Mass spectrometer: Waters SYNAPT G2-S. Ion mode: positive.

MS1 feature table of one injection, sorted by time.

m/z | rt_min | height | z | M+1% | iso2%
877.803 | 11.02 | 5.9e2 | - | - | -
684.202 | 11.02 | 5.5e2 | - | - | -
595.918 | 11.02 | 5.2e2 | - | - | -
100.510 | 11.05 | 9.1e2 | - | - | -
139.050 | 11.05 | 8.6e2 | - | - | -
365.137 | 11.05 | 7.9e2 | - | - | -
714.474 | 11.05 | 7.8e2 | - | - | -
210.171 | 11.05 | 7.2e2 | - | - | -
177.097 | 11.05 | 7.1e2 | - | - | -
261.182 | 11.05 | 6.8e2 | - | - | -
640.446 | 11.05 | 5.9e2 | - | - | -
125.964 | 11.05 | 5.7e2 | - | - | -
457.271 | 11.05 | 5.6e2 | - | - | -
895.767 | 11.05 | 5.6e2 | - | - | -
581.898 | 11.05 | 5.2e2 | - | - | -
591.533 | 11.06 | 1.1e3 | - | - | -
441.297 | 11.06 | 7.5e2 | - | - | -
887.717 | 11.06 | 6.8e2 | - | - | -
919.713 | 11.06 | 6.2e2 | - | - | -
615.453 | 11.06 | 6.0e2 | - | - | -
156.132 | 11.06 | 5.1e2 | - | - | -
883.768 | 11.08 | 2.1e3 | 1 | 61 | -
843.735 | 11.08 | 1.5e3 | - | - | -
901.802 | 11.08 | 1.4e3 | - | - | -
849.772 | 11.08 | 1.2e3 | - | - | -
191.111 | 11.08 | 8.6e2 | - | - | -
337.104 | 11.08 | 7.2e2 | - | - | -
842.678 | 11.08 | 6.2e2 | - | - | -
655.930 | 11.08 | 5.2e2 | - | - | -
605.546 | 11.10 | 1.5e3 | - | - | -
356.189 | 11.10 | 1.3e3 | - | - | -
860.710 | 11.10 | 1.3e3 | - | - | -
692.463 | 11.10 | 8.7e2 | - | - | -
204.088 | 11.10 | 7.7e2 | - | - | -
830.678 | 11.10 | 5.7e2 | - | - | -
326.378 | 11.10 | 5.6e2 | - | - | -
828.664 | 11.10 | 4.8e2 | - | - | -
822.753 | 11.11 | 2.2e3 | - | - | -
553.509 | 11.11 | 8.0e2 | - | - | -
901.747 | 11.11 | 7.8e2 | - | - | -
